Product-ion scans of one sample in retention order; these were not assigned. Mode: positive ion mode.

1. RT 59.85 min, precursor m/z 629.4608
175.1329,46%
176.1363,5%
227.2003,100%
228.2037,17%
233.1744,24%
251.1841,5%
291.2159,5%
299.0609,2%
309.2263,2%
313.2716,3%
327.2899,4%
355.0687,3%
413.2646,5%

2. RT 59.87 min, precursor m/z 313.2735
55.0552,10%
57.0344,28%
57.0707,100%
67.0550,20%
69.0707,40%
71.0863,80%
81.0705,40%
83.0862,40%
85.1018,44%
87.0446,9%
89.0603,28%
91.0548,44%
93.0705,10%
95.0861,53%
97.1017,31%
109.1016,27%
116.0531,11%
121.0650,15%
123.1170,14%
149.0236,17%
225.0428,18%
313.2744,16%

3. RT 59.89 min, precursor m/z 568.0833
123.1170,24%
137.1324,13%
149.0234,7%
151.1481,7%
157.1224,13%
175.1330,23%
227.2003,50%
233.1751,7%
257.2473,7%
264.2690,8%
299.2577,34%
300.2601,5%
311.2583,11%
312.2899,47%
313.2723,100%
314.2760,14%
325.2729,12%
327.2892,22%
549.4867,8%
550.5613,7%
551.4998,25%
552.5085,7%

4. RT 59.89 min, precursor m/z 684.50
149.0233,11%
149.1324,10%
151.1483,11%
157.1225,10%
165.1637,13%
175.1329,20%
177.1637,53%
179.1794,9%
189.1637,20%
191.1794,9%
205.1951,22%
259.2419,73%
260.2451,15%
261.2574,41%
361.2728,17%
363.2888,100%
364.2923,20%
555.3964,16%
557.4114,9%
611.4589,9%
649.5197,19%
651.5313,10%

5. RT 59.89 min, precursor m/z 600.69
135.1170,5%
137.1325,8%
151.1481,5%
157.1222,9%
175.1329,19%
227.2009,4%
233.1738,7%
255.2312,4%
271.2616,4%
311.2581,10%
313.2732,62%
314.2765,15%
325.2733,14%
326.2763,4%
327.2889,100%
328.2924,27%
329.2956,4%
563.5034,19%
564.5052,11%
565.5183,39%
566.5221,15%
567.5251,4%

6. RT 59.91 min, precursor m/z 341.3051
55.0551,19%
57.0343,23%
57.0707,100%
59.0500,14%
67.0550,22%
69.0707,61%
71.0863,88%
81.0706,46%
83.0862,57%
85.1018,57%
87.0446,19%
89.0603,24%
95.0861,62%
97.1017,41%
98.1051,13%
107.0861,14%
109.1016,35%
111.1173,18%
121.1016,15%
123.1170,15%
135.1171,14%
299.0614,13%

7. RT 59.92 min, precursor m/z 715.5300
149.0234,19%
157.1224,25%
159.1381,5%
175.1331,63%
176.1361,6%
187.0754,5%
227.2005,100%
228.2039,12%
233.1748,29%
251.1850,5%
291.2167,8%
367.2679,5%
447.2907,5%
474.4156,9%
475.4188,12%
505.3334,5%
539.4310,13%
540.4335,7%
563.3765,5%
621.4205,5%
679.4575,5%
713.6457,6%

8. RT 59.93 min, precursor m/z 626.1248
133.0860,3%
149.0234,31%
150.0268,4%
157.1224,15%
159.1386,4%
167.0338,4%
175.1331,34%
227.2004,100%
233.1748,13%
251.1832,2%
255.2316,3%
283.2629,4%
325.2732,5%
327.2882,3%
339.2889,6%
589.5167,5%
590.5184,3%

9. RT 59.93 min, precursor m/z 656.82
149.0234,10%
157.1223,41%
159.1378,9%
175.1329,99%
176.1363,12%
225.0431,8%
227.2003,87%
228.2041,13%
233.1747,42%
251.1859,7%
276.2685,10%
291.2148,10%
294.2789,100%
295.2820,31%
299.0616,6%
367.2687,7%
389.2501,6%
447.2905,7%
505.3340,7%
543.3937,8%
563.3753,9%
621.4164,9%

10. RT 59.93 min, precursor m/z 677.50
197.0808,19%
215.1635,7%
223.0628,6%
225.0431,8%
227.2005,17%
233.1746,100%
234.1781,14%
247.2047,6%
249.1481,7%
251.1849,16%
278.2822,6%
288.2907,7%
291.2166,20%
299.0612,8%
309.2258,12%
313.2737,6%
349.2568,6%
367.2692,12%
447.2925,6%
563.3772,12%
621.4186,6%
630.5466,6%

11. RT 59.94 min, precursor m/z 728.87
157.1224,38%
159.1380,9%
167.0340,17%
175.1330,100%
176.1363,11%
184.0734,11%
225.0426,7%
227.2003,10%
233.1747,50%
234.1781,6%
251.1073,7%
251.1850,6%
255.2320,12%
285.0096,6%
291.2164,10%
299.0613,10%
307.2625,7%
355.0701,7%
474.4162,25%
475.4193,14%
563.3761,6%
726.6575,16%

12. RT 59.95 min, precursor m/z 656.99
149.0235,8%
157.1223,42%
159.1379,10%
175.1329,92%
176.1364,10%
225.0423,6%
227.2004,100%
228.2039,13%
233.1747,38%
276.2684,7%
291.2161,13%
294.2790,97%
295.2823,32%
296.2867,7%
299.0618,6%
309.2274,7%
367.2677,6%
447.2911,8%
505.3322,8%
543.3954,18%
544.3986,9%
621.4197,8%

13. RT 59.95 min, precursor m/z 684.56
149.0234,13%
149.1325,9%
151.1481,10%
157.1222,9%
163.1482,8%
165.1638,12%
175.1331,18%
177.1638,60%
179.1796,9%
189.1637,22%
205.1952,18%
259.2419,75%
260.2454,16%
261.2575,40%
359.0286,8%
361.2741,18%
363.2890,100%
364.2926,21%
555.3961,17%
649.5196,18%
650.5228,10%
651.5320,8%

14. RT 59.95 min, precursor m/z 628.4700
149.0234,29%
157.1222,9%
167.0338,5%
175.1328,20%
227.2005,100%
228.2040,15%
233.1747,10%
283.2631,3%

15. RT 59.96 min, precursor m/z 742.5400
157.1223,42%
159.1376,11%
167.0556,16%
168.0784,15%
175.1329,100%
176.1362,11%
184.0733,32%
225.0426,21%
227.2003,42%
233.1746,44%
239.0941,14%
283.2630,18%
285.0091,36%
299.0616,71%
300.0624,18%
301.1407,14%
309.2788,15%
344.9749,14%
355.0693,26%
359.0279,32%
413.2662,49%
414.2711,12%

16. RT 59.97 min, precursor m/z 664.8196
149.1323,9%
157.1223,12%
175.1330,23%
177.1638,35%
189.1637,13%
205.1954,10%
227.1999,6%
233.1744,9%
259.2418,65%
261.2572,15%
359.0292,11%
361.2737,13%
363.2889,100%
391.2842,8%
439.2034,15%
440.2064,7%
495.2659,33%
496.2679,17%
499.3332,6%
551.3310,7%
555.3959,19%
649.5177,17%

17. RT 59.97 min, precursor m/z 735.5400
157.1223,19%
159.1378,6%
167.0341,7%
173.1172,3%
174.9921,11%
175.1329,45%
176.1364,5%
184.0733,100%
185.0770,7%
227.2002,22%
228.2029,4%
233.1744,19%
234.1779,3%
250.9995,5%
252.9967,3%
255.2321,8%
291.2166,4%
299.0621,4%
307.2626,4%
309.2259,4%
313.2733,4%
341.3040,3%

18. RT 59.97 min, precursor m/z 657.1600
149.0234,10%
157.1222,44%
159.1379,10%
175.1328,100%
176.1360,8%
197.0808,14%
225.0426,9%
227.2003,97%
228.2041,15%
233.1744,43%
234.1768,7%
251.1841,8%
276.2686,9%
291.2162,8%
294.2788,74%
295.2825,37%
367.2683,7%
505.3327,8%
543.3938,14%
544.3969,7%
563.3751,7%
621.4183,9%

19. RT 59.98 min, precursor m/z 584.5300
123.1170,15%
137.1324,9%
149.0233,3%
151.1481,5%
165.1637,3%
175.1328,7%
227.2003,61%
228.2036,11%
257.2471,5%
299.2576,25%
311.2578,13%
312.2607,4%
313.2731,100%
314.2766,9%
325.2730,11%
326.2754,3%
327.2886,30%
328.2920,8%
549.4871,24%
550.4897,10%
551.5026,48%
565.5195,3%

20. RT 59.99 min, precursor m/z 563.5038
55.0551,4%
57.0344,16%
57.0708,11%
59.0500,100%
67.0550,6%
69.0707,10%
71.0863,10%
81.0705,15%
83.0862,12%
85.1018,6%
87.0447,19%
89.0603,12%
95.0861,18%
97.0653,3%
97.1017,7%
99.0809,7%
109.1016,10%
115.0757,8%
117.0914,14%
123.1171,5%
133.0861,3%
175.1329,3%

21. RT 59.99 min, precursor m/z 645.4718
135.1168,8%
143.0856,4%
145.1011,8%
147.1171,4%
149.0233,21%
157.1222,42%
159.1168,8%
159.1378,11%
171.1163,6%
173.1171,6%
173.1327,9%
175.1329,100%
176.1368,11%
177.1638,7%
185.1325,6%
201.1638,9%
227.2008,15%
233.1746,44%
291.2161,10%
309.2260,4%
313.2729,14%
327.2885,8%

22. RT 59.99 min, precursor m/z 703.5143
149.0233,31%
157.1223,37%
159.1381,9%
175.1329,100%
176.1362,10%
184.0733,17%
225.0422,7%
227.2004,29%
233.1746,41%
285.0094,8%
291.2142,8%
299.0600,9%
307.2632,9%
312.3256,24%
355.0694,8%
359.0288,10%
389.2498,8%
447.2930,11%
505.3324,10%
563.3776,10%
621.4193,9%
679.4609,13%

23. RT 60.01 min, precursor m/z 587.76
123.1170,13%
137.1326,8%
149.0233,5%
151.1482,6%
157.1224,11%
175.1330,23%
227.2007,18%
228.2042,14%
233.1744,7%
257.2472,5%
299.2580,28%
300.2612,7%
313.2734,100%
314.2765,30%
315.2787,5%
327.2887,26%
328.2931,7%
413.2661,5%
550.4888,10%
551.5027,52%
552.5070,24%
553.5101,7%

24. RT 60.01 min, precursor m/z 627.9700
133.0863,3%
149.0233,21%
157.1223,11%
159.1380,3%
167.0339,3%
175.1330,24%
176.1362,3%
227.2005,100%
228.2038,16%
233.1747,9%
283.2628,3%
285.0102,2%
299.0608,2%
355.0697,3%

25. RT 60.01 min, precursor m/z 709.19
149.0233,10%
157.1223,39%
158.1259,5%
159.1381,9%
173.1173,5%
175.1329,100%
176.1363,10%
177.1636,6%
184.0734,9%
205.1946,4%
227.2005,52%
228.2039,10%
233.1745,46%
234.1774,6%
251.1855,5%
259.2415,5%
291.2159,9%
307.2632,7%
309.2260,6%
367.2693,5%
460.4020,7%
653.5048,4%

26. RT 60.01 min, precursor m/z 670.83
149.0233,31%
149.1326,12%
151.1482,15%
157.1223,16%
165.1641,14%
175.1330,38%
177.1637,18%
179.1796,14%
189.1641,9%
191.1796,12%
205.1951,18%
227.2004,100%
233.1750,20%
259.2415,19%
260.2453,20%
261.2575,40%
262.2607,13%
285.0095,12%
363.2888,83%
364.2926,51%
365.2995,13%
557.4081,11%

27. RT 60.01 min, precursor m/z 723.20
157.1223,43%
159.1379,9%
171.1380,7%
175.1329,100%
176.1363,10%
184.0733,43%
199.1691,8%
227.2005,19%
233.1747,47%
291.2169,6%
309.2260,8%
367.2690,8%
447.2920,7%
472.3993,11%
474.4153,85%
475.4186,9%
486.4154,19%
495.2670,11%
505.3311,7%
563.3759,10%
621.4141,8%
679.4564,8%

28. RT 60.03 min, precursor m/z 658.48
149.0233,9%
149.1326,9%
157.1223,43%
159.1379,8%
175.1330,100%
176.1366,8%
197.0809,49%
225.0429,10%
227.2001,53%
228.2039,14%
233.1745,42%
234.1781,7%
291.2168,14%
299.0607,7%
313.2734,35%
367.2681,7%
389.2511,12%
447.2935,12%
505.3332,11%
544.4000,7%
563.3782,11%
621.4165,8%

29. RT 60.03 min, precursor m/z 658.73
149.0233,9%
149.1325,8%
157.1223,40%
159.1378,8%
173.1314,4%
175.1330,100%
176.1369,12%
197.0811,54%
227.2002,57%
228.2038,15%
233.1746,42%
291.2154,9%
309.2262,7%
313.2733,40%
341.3039,9%
389.2502,15%
447.2941,15%
505.3359,14%
506.3352,4%
544.3994,8%
563.3760,15%
621.4240,12%

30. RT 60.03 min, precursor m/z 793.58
168.0784,6%
175.1329,43%
176.1360,5%
184.0733,100%
185.0772,11%
225.0426,4%
227.2005,3%
233.1743,20%
283.2619,2%
291.2155,2%
299.0608,6%
307.2629,6%
355.0712,2%
447.2912,2%
679.4551,2%

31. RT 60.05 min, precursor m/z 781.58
167.0340,10%
175.1329,87%
176.1367,9%
184.0733,10%
225.0423,7%
227.2005,37%
233.1746,40%
251.1845,7%
255.2319,19%
291.2150,8%
299.0602,8%
301.1415,11%
307.2635,12%
309.2257,8%
367.2675,8%
393.2973,100%
413.2662,50%
505.3355,8%
563.3713,8%
621.4191,7%
679.4614,13%
737.4995,12%

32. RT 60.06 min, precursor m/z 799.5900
167.0338,100%
168.0373,7%
175.1327,8%
184.0729,10%
223.0633,17%
225.0426,18%
226.0429,4%
227.0216,2%
227.2008,2%
239.0949,2%
279.1588,4%
299.0611,7%

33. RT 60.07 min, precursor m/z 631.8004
133.0861,11%
149.0233,34%
157.1223,38%
158.1256,5%
159.1378,9%
173.1171,5%
175.1329,100%
176.1365,10%
227.2002,23%
228.2038,17%
233.1745,38%
234.1776,6%
251.1852,7%
291.2129,9%
309.2258,6%
313.2736,12%
367.2689,4%
413.2675,5%
447.2924,5%
505.3358,6%
563.3761,5%
621.4202,7%

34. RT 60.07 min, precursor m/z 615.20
175.1329,49%
227.2004,48%
228.2036,11%
233.1744,28%
313.2735,27%
325.2734,17%
327.2890,33%
328.2926,14%
339.2888,13%
389.2098,21%
445.2735,100%
446.2769,42%
447.2806,9%
500.3285,21%
501.3349,65%
502.3379,28%
557.3984,28%
558.4017,16%
577.5170,18%
578.5223,23%
579.5314,28%
580.5377,12%

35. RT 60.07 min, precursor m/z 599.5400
135.1170,6%
137.1325,10%
149.1327,4%
151.1481,7%
157.1221,8%
165.1636,5%
175.1328,21%
219.2112,4%
233.1747,6%
255.2318,5%
271.2630,4%
311.2587,10%
313.2734,72%
314.2768,15%
325.2735,22%
326.2763,7%
327.2889,100%
328.2920,20%
563.5030,46%
564.5070,23%
565.5176,36%
566.5214,13%

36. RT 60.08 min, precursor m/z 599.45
135.1170,6%
137.1324,9%
149.1329,4%
151.1478,7%
157.1220,8%
165.1638,5%
175.1329,19%
219.2102,4%
227.2011,5%
233.1745,6%
311.2577,12%
313.2733,83%
314.2760,15%
325.2736,24%
326.2758,7%
327.2890,100%
328.2920,20%
329.2958,4%
563.5032,52%
564.5061,26%
565.5175,39%
566.5234,16%

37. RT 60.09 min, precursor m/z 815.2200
59.0500,12%
73.0476,100%
91.0580,80%
149.0448,27%
167.0555,44%
221.0843,9%
223.0634,11%
225.0430,33%
239.0948,44%
240.0956,7%
268.9772,6%
281.0503,6%
285.0094,63%
286.0096,12%
287.0068,6%
299.0616,69%
300.0620,15%
301.0589,6%
344.9761,15%
355.0696,8%
359.0280,13%
418.9945,5%

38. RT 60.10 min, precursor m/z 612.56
157.1225,16%
175.1330,39%
227.2005,80%
228.2043,12%
233.1749,11%
285.0094,25%
313.2734,45%
325.2734,47%
327.2888,47%
339.2891,22%
355.0695,21%
389.2107,26%
445.2734,100%
446.2766,33%
500.3277,20%
501.3355,60%
502.3395,21%
557.3984,24%
575.5060,11%
577.5189,36%
578.5215,21%
579.5333,22%

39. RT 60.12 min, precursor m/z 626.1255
133.0861,3%
149.0234,25%
157.1223,15%
159.1379,3%
167.0335,4%
175.1331,32%
176.1358,3%
227.2005,100%
233.1745,11%
283.2622,4%
285.0103,3%
299.0612,3%
313.2745,5%
314.2766,3%
325.2733,4%
327.2895,7%
339.2887,5%
340.3576,3%
355.0688,2%
589.5197,3%

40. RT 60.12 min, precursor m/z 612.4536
157.1224,23%
175.1330,49%
227.2005,81%
233.1745,22%
285.0093,19%
313.2735,43%
314.2767,11%
325.2737,46%
327.2890,56%
328.2941,11%
339.2887,24%
355.0697,16%
389.2100,27%
445.2735,100%
446.2766,34%
500.3278,20%
501.3352,62%
502.3391,19%
557.4002,22%
577.5187,44%
578.5233,22%
579.5331,27%

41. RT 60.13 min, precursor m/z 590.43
175.1330,99%
176.1367,10%
227.2000,11%
233.1745,44%
278.2841,45%
290.2840,100%
291.2871,19%
292.2976,10%
294.2794,12%
304.3001,18%
308.2933,16%
310.3099,13%
313.2742,14%
314.2766,23%
315.2789,10%
325.2734,14%
327.2900,8%
413.2660,21%
552.5095,13%
553.5104,37%
554.5141,10%
588.5138,10%

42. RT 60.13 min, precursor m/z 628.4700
133.0862,2%
149.0233,25%
157.1223,9%
167.0340,4%
175.1329,22%
227.2005,100%
228.2038,15%
233.1747,8%
283.2632,2%
313.2740,2%
327.2899,3%
355.0705,2%

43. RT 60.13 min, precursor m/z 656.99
149.0234,9%
157.1223,40%
159.1379,9%
171.1166,7%
175.1329,100%
176.1364,10%
197.0808,30%
227.2003,86%
228.2035,13%
233.1745,40%
251.1838,7%
291.2161,9%
294.2790,63%
295.2824,21%
309.2269,6%
447.2929,10%
487.3316,10%
505.3327,8%
543.3965,27%
544.3995,12%
563.3746,7%
621.4160,7%

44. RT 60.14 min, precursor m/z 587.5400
123.1171,12%
137.1325,9%
151.1482,6%
157.1222,7%
175.1329,16%
227.2004,15%
228.2037,12%
233.1750,5%
239.2374,4%
257.2471,5%
299.2578,30%
300.2612,8%
312.2605,4%
313.2733,100%
314.2766,28%
315.2788,5%
327.2890,29%
328.2922,9%
550.4908,11%
551.5029,67%
552.5065,31%
553.5112,10%

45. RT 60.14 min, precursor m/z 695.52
149.0233,33%
157.0861,9%
157.1224,43%
159.1379,8%
171.1379,12%
175.1330,100%
176.1364,10%
205.1954,7%
227.2002,15%
233.1747,47%
234.1779,8%
291.2159,10%
363.2891,10%
389.2498,10%
413.2678,9%
447.2932,13%
505.3351,13%
563.3774,12%
583.4287,17%
621.4172,10%
679.4598,13%
693.5386,9%

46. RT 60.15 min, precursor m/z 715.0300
149.0235,16%
157.1223,28%
159.1375,7%
173.1174,4%
175.1330,64%
176.1358,6%
187.0751,6%
227.2004,100%
233.1744,33%
234.1776,4%
251.1849,5%
283.2622,4%
291.2159,7%
309.2258,5%
367.2690,5%
447.2913,5%
460.3997,6%
474.4214,7%
563.3751,5%
605.3748,7%
621.4186,5%
679.4590,5%

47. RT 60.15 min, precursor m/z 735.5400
157.1223,22%
159.1378,6%
167.0337,6%
174.9924,12%
175.1330,54%
176.1364,6%
176.9894,4%
184.0734,100%
185.0773,7%
227.2005,26%
228.2033,4%
233.1746,23%
250.9998,6%
252.9971,4%
255.2321,11%
291.2146,6%
307.2632,4%
367.2681,3%
551.5051,3%
563.3777,4%
605.3760,15%
606.3795,8%

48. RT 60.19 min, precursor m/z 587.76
123.1170,15%
125.1330,3%
137.1326,10%
151.1482,5%
157.1223,8%
175.1330,15%
221.2262,3%
227.2001,12%
228.2039,10%
233.1749,5%
257.2481,4%
299.2577,34%
300.2614,8%
313.2733,100%
314.2766,29%
327.2890,30%
328.2929,9%
413.2669,5%
550.4924,6%
551.5030,71%
552.5066,33%
553.5113,7%

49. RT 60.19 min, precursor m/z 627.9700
133.0861,3%
149.0233,24%
157.1224,9%
159.1377,2%
167.0337,4%
175.1329,24%
176.1361,3%
227.2004,100%
228.2038,15%
233.1745,8%
283.2630,3%
285.0095,2%
291.2171,2%
299.0616,2%
313.2733,5%
327.2882,8%
339.2889,3%
355.0698,2%

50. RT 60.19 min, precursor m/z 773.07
168.0785,5%
175.1328,22%
176.1361,3%
184.0733,100%
185.0769,3%
191.1433,3%
225.0430,2%
233.1747,11%
285.0093,4%
291.2161,2%
299.0612,4%
307.2610,3%
309.2274,2%
355.0687,5%
359.0272,5%
383.2030,2%
413.2665,8%
414.2684,3%

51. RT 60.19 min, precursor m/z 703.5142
149.0234,35%
157.1223,38%
159.1378,10%
175.1329,100%
176.1363,11%
227.2003,36%
233.1746,44%
285.0096,9%
291.2148,8%
299.0612,10%
307.2626,8%
312.3259,24%
355.0697,8%
359.0289,9%
389.2502,9%
447.2935,14%
462.3725,35%
463.3759,9%
505.3356,13%
563.3766,16%
621.4185,15%
679.4589,17%

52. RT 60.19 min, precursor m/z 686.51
149.0234,36%
149.1324,10%
151.1481,17%
157.1224,14%
165.1638,18%
175.1330,32%
177.1636,36%
179.1792,14%
189.1637,15%
191.1794,11%
205.1949,24%
233.1745,12%
259.2419,42%
260.2456,14%
261.2576,57%
262.2608,11%
359.0282,12%
361.2732,10%
363.2889,100%
364.2923,28%
557.4105,9%
651.5305,10%

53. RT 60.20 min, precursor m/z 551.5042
55.0551,10%
57.0344,20%
57.0707,37%
59.0500,100%
67.0550,20%
69.0706,25%
71.0863,35%
81.0705,44%
83.0862,29%
85.1018,24%
87.0447,19%
89.0604,5%
95.0861,56%
97.1017,20%
99.0812,8%
109.1016,25%
111.1169,8%
115.0756,8%
117.0913,12%
121.1012,6%
123.1171,13%
137.1323,6%

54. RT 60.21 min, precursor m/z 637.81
133.0860,8%
149.0234,29%
157.1223,44%
159.1166,7%
159.1378,10%
171.1013,8%
175.1329,100%
176.1366,10%
227.2006,7%
233.1746,47%
251.1850,8%
291.2156,8%
293.2257,6%
309.2261,7%
311.2365,7%
327.2888,6%
339.2892,6%
367.2677,7%
447.2935,9%
505.3364,9%
563.3797,7%
621.4168,9%

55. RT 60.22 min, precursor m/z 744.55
157.1225,29%
159.1381,8%
167.0340,9%
168.0785,71%
175.1330,77%
176.1364,7%
184.0734,100%
225.0426,11%
227.2005,29%
233.1747,33%
283.2632,20%
284.2658,11%
285.0093,18%
291.2156,7%
299.0614,22%
300.0627,11%
309.2783,15%
310.2816,9%
355.0703,15%
359.0286,12%
413.2663,22%
414.2708,7%

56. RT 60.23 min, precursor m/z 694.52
149.0233,38%
157.0862,10%
157.1223,38%
159.1379,10%
167.0341,6%
171.1380,8%
173.1174,6%
175.1329,100%
176.1362,10%
184.0735,6%
227.2004,17%
233.1746,47%
268.0998,6%
291.2159,10%
309.2267,8%
309.2784,6%
363.2894,7%
367.2695,8%
413.2653,8%
583.4261,16%
584.4284,6%
692.5322,11%

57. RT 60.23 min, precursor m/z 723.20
157.1224,41%
159.1382,10%
175.1330,100%
176.1367,8%
184.0734,38%
199.1693,10%
227.2005,18%
233.1746,47%
251.1848,6%
291.2180,8%
309.2261,7%
367.2675,7%
447.2939,6%
463.3727,6%
474.4152,75%
475.4191,13%
495.2674,11%
505.3343,8%
563.3772,8%
621.4174,7%
679.4554,6%
721.4651,6%

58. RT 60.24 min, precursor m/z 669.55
149.1325,11%
151.1482,19%
157.1223,9%
163.1480,9%
165.1638,19%
175.1329,21%
177.1638,18%
179.1795,15%
191.1795,12%
205.1951,27%
233.1745,9%
259.2419,22%
261.2575,50%
262.2609,12%
285.0100,7%
359.0280,9%
363.2891,100%
364.2925,29%
365.3007,7%
557.4120,21%
558.4144,10%
651.5333,13%

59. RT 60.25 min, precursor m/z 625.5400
133.0861,8%
149.0233,77%
157.1223,42%
167.0338,11%
175.1329,100%
176.1367,8%
233.1745,40%
255.2307,10%
283.2626,14%
291.2152,9%
294.2794,8%
313.2735,58%
314.2754,14%
325.2735,11%
327.2893,31%
339.2887,19%
354.3374,14%
447.2911,8%
505.3312,10%
563.3762,8%
589.5186,10%
621.4172,10%

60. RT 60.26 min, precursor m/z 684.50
149.0235,18%
149.1325,12%
151.1482,10%
157.1225,16%
165.1638,18%
175.1330,30%
177.1638,36%
179.1798,13%
189.1638,11%
191.1799,9%
205.1951,20%
233.1745,13%
259.2419,45%
260.2455,8%
261.2574,51%
359.0275,15%
361.2730,13%
363.2889,100%
364.2909,10%
557.4131,17%
649.5211,13%
651.5338,13%

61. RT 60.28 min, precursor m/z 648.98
135.1170,37%
149.0231,12%
149.1326,9%
151.1482,7%
157.1223,40%
159.1381,8%
163.1482,9%
175.1330,100%
176.1363,9%
177.1636,15%
191.1795,8%
205.1951,6%
227.2003,14%
233.1746,37%
259.2422,46%
260.2449,9%
261.2574,14%
278.2834,7%
363.2890,36%
364.2922,8%
391.2838,58%
392.2864,15%

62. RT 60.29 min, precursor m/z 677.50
147.1169,11%
149.0233,22%
149.1322,11%
157.1222,48%
159.1381,10%
163.1481,5%
173.1322,5%
175.1329,100%
176.1363,9%
189.1634,5%
197.0807,84%
198.0838,10%
227.2002,11%
233.1744,39%
234.1777,5%
278.2842,5%
288.2881,11%
291.2173,11%
309.2261,5%
367.2684,5%
447.2907,5%
621.4175,8%

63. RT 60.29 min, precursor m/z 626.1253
133.0859,2%
149.0234,23%
157.1224,18%
175.1329,38%
227.2004,100%
233.1748,15%
255.2324,4%
283.2632,4%
285.0087,2%
291.2153,2%
313.2733,31%
314.2766,8%
325.2734,5%
327.2896,12%
328.2921,2%
339.2878,9%
354.3360,6%
355.0716,2%

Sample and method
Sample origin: Theonella swinhoei
Mass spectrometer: Q Exactive
Preparation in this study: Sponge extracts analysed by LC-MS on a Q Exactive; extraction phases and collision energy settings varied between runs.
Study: Theonella swinhoei (white chemotype)
